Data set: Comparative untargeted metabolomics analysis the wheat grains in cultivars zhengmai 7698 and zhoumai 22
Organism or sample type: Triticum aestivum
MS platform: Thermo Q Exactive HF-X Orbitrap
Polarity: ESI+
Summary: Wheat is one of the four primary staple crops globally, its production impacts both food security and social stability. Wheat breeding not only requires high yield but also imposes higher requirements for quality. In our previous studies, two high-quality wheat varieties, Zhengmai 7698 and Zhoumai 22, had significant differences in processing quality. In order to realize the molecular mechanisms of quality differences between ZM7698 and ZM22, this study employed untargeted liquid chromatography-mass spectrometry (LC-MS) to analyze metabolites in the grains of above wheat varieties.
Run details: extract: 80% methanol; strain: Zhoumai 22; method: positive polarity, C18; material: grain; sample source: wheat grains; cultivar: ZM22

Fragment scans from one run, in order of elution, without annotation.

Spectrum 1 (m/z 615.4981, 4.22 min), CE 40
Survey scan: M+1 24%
615.491:100 300.976:19 300.943:14 216.828:14 137.928:13 129.958:11 66.945:11

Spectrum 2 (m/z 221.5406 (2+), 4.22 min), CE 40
58.066:100 175.087:22 104.107:16 158.060:14 130.065:7 148.075:6 160.076:6 132.045:5 157.077:5 74.061:4 161.960:4 175.977:4

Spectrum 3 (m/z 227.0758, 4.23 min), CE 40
183.912:100 201.923:48 55.935:33 217.009:14 144.997:13 219.933:12 130.982:11 213.923:11 185.029:11 203.939:9 167.070:8 209.928:8 168.925:7 196.919:7

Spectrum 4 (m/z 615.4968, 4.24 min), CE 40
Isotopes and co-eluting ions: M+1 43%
615.492:100 67.022:15 123.846:13 362.998:12 144.177:11 93.893:11

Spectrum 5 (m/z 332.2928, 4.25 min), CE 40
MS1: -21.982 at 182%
215.889:100 300.963:42 332.293:30 215.863:28 55.935:19 300.794:13 168.051:12

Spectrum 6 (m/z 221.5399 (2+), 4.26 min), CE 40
58.066:100 175.087:21 158.060:14 104.107:14 130.065:7 148.075:6 160.076:6 217.796:5 157.076:5 203.083:5 74.061:4 132.044:4

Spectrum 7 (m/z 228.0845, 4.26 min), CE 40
183.912:100 201.923:47 55.935:28 142.086:20 70.066:15 219.933:13 203.939:11 213.923:11 196.920:8 209.928:8 169.933:7 168.925:6 185.929:6 228.085:5

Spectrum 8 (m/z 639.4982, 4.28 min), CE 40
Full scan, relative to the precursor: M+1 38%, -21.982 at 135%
639.494:100 300.985:36 300.945:32 552.181:24 176.033:19 124.855:17

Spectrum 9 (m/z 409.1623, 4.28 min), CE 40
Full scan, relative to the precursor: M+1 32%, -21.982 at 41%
409.162:100 336.802:24 300.978:18 300.938:14 273.041:14 60.921:13 76.983:12

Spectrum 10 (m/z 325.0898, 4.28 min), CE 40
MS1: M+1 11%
325.090:100 300.946:14 300.986:14 208.884:7 97.029:6

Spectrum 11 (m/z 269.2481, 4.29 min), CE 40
255.882:100 183.913:60 152.057:53 137.066:51 136.062:50 69.070:47 84.960:43 55.935:41 93.070:36 113.870:35 199.892:33 196.921:33 57.936:33 153.060:33

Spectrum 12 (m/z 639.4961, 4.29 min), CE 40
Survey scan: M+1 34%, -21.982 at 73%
639.498:100 300.976:38 300.944:37 527.348:23 416.962:22

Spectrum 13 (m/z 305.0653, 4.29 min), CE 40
127.039:100 179.034:52 215.939:52 174.039:44 218.870:43 273.890:24 234.990:21 215.973:21 151.039:19 134.157:18 215.889:17 158.081:17 165.195:16 263.905:16

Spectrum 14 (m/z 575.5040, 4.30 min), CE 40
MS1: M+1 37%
575.503:100 81.070:44 300.977:28 95.086:25 139.068:22 54.074:22 150.182:21

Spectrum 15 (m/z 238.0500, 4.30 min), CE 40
214.237:100 84.960:26 55.935:16 135.945:13 147.064:13 131.085:12 210.885:10 132.088:10 196.920:9 183.925:9 118.942:8 211.920:8 176.068:8 168.925:7

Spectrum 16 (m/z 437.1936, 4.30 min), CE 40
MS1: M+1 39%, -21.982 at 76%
437.191:100 214.228:86 214.269:39 300.954:37 164.905:17 214.191:17 99.854:17 99.974:15

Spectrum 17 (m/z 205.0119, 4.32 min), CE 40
58.066:100 190.996:6

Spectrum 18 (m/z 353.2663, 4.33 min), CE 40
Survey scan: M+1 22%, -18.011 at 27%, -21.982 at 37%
353.267:100 300.958:53 59.058:29 281.982:26 109.842:26 207.952:25 218.870:24 69.929:21 68.937:21 50.038:21

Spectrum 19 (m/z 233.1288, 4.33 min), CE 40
233.131:100 86.061:31 72.938:31 86.097:30 184.913:30 84.960:29 55.935:28 177.957:25 176.937:21 192.963:16 183.913:16 158.928:16 56.965:15 191.121:15

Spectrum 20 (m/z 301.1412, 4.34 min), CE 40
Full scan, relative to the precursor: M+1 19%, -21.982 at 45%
286.046:100 258.053:64 170.805:36 223.283:34 92.120:33

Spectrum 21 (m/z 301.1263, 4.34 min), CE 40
258.053:100 273.029:66 286.047:58 234.902:45 224.177:38 152.134:37 230.060:36 210.220:36 152.148:35 107.919:34

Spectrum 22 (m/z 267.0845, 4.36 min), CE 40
152.057:100 136.062:98 150.055:81 208.884:74 226.894:59 253.882:52 254.889:46 236.880:41 180.888:40 197.892:31 267.086:29 55.935:20 252.885:18 190.874:16

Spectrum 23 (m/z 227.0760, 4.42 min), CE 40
183.912:100 201.923:62 55.935:36 219.934:14 213.923:13 167.070:12 203.939:11 130.982:10 144.997:10 185.029:9 209.928:8 196.920:8 90.977:7 168.925:7

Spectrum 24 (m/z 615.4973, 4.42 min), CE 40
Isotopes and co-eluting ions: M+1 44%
615.496:100 300.964:44 374.985:17 56.043:14

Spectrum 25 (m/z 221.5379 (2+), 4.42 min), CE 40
58.066:100 175.087:42 158.060:23 104.107:16 130.065:14 157.076:11 132.045:8 216.986:7 148.076:6 203.083:6 160.076:6 161.961:5 174.900:5 202.895:5

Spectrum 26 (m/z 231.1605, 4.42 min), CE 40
231.160:100 183.912:59 213.923:35 201.923:27 55.935:21 217.954:21 84.960:16 70.066:13 144.091:13 203.939:10 217.988:10 188.925:10 158.974:9 199.944:9

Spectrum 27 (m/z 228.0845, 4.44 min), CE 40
183.912:100 201.923:51 55.935:34 142.086:21 213.923:14 219.933:14 70.066:12 203.939:10 196.920:8 168.925:8 209.928:8 169.933:7 228.084:7 185.928:6

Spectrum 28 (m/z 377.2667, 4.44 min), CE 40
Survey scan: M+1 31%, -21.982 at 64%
377.268:100 300.977:29 300.945:27 134.848:17

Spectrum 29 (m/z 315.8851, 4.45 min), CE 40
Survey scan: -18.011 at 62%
215.100:100 315.884:47 300.963:26 257.880:17 287.892:11 215.079:10 56.023:7 57.028:6

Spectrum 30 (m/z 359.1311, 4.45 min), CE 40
359.131:100 215.104:62 215.067:54 215.110:50 258.865:47 300.967:38 344.865:32 314.856:26 208.035:25 170.013:23 215.150:22 65.978:20
